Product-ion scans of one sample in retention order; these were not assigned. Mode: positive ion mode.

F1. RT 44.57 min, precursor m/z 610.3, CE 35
top [>50%]: 397.2,448.2. high [15-50%]: 195.1,398.3,449.3,577.2. mid [4-15%]: 236.2,365.2,366.2,368.2,436.1,578.2. low [<4%]: 174.2,437.2.

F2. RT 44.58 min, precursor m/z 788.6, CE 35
top [>50%]: 504.3,506.5. high [15-50%]: 524.5,603.3,605.5. mid [4-15%]: 386.3,418.6,522.3,594.3,626.6,647.5,724.4,742.4,770.1.

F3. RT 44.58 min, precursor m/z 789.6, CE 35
top [>50%]: 504.4,505.3,524.6. high [15-50%]: 309.2,445.4,446.4,479.6,506.6,507.5,525.5,556.5,605.5,658.5. mid [4-15%]: 606.2.

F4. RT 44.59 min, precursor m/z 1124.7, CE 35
top [>50%]: 1066.5. high [15-50%]: 1065.5,1106.6. mid [4-15%]: 995.7,1038.6,1067.5,1105.8. low [<4%]: 864.5,949.6,994.7,1096.6.

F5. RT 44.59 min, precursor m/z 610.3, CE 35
top [>50%]: 397.2,448.2. high [15-50%]: 195.1,398.2,449.2,577.2. mid [4-15%]: 236.2,365.2,366.3,368.2,436.2,578.3. low [<4%]: 174.2,434.2.

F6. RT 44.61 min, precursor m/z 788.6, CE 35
top [>50%]: 504.4,506.5,524.5,603.6. mid [4-15%]: 258.3,447.3,522.6,531.9,606.4,647.5,770.7.

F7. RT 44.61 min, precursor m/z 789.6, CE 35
top [>50%]: 504.3,506.3,524.4. high [15-50%]: 505.4,522.3,523.8,525.3,605.4. mid [4-15%]: 484.6,527.5,557.3,619.6,674.3,701.4.

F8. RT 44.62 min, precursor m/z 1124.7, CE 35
top [>50%]: 1065.6,1066.6. high [15-50%]: 1105.6,1106.6. mid [4-15%]: 863.4,994.5,995.5,1037.5,1038.5,1096.5. low [<4%]: 864.5,948.5,1067.7,1095.6.

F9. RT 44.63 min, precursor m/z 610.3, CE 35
top [>50%]: 397.2,448.2. high [15-50%]: 195.1,398.3,449.2,577.2. mid [4-15%]: 236.2,365.3,366.3,368.2,436.2,578.3. low [<4%]: 174.1,592.2.

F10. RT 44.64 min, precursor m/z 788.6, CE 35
top [>50%]: 504.4,506.4,524.4. high [15-50%]: 582.5,603.6,605.6. mid [4-15%]: 415.1,432.1,445.0,478.0,522.4,532.5,652.2,663.9.

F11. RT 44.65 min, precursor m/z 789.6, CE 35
top [>50%]: 504.4,506.4,524.2. high [15-50%]: 464.9,522.2,525.3,605.6,606.7. mid [4-15%]: 479.8,505.2,543.4,578.2,647.7,715.1.

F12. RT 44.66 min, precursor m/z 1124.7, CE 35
top [>50%]: 1065.5,1066.6. high [15-50%]: 1105.5,1106.6. mid [4-15%]: 994.5,995.5,1037.5,1038.6,1067.6. low [<4%]: 863.6,864.5,949.6,1095.5,1096.6.

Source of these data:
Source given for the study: Spinacia oleracea
Acquired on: LTQ-FT (Thermo Fisher Scientific)
Sample: tissue: leaf; cultivar: Nihon; treatment: normal film; organism: Spinacia oleracea
Accession: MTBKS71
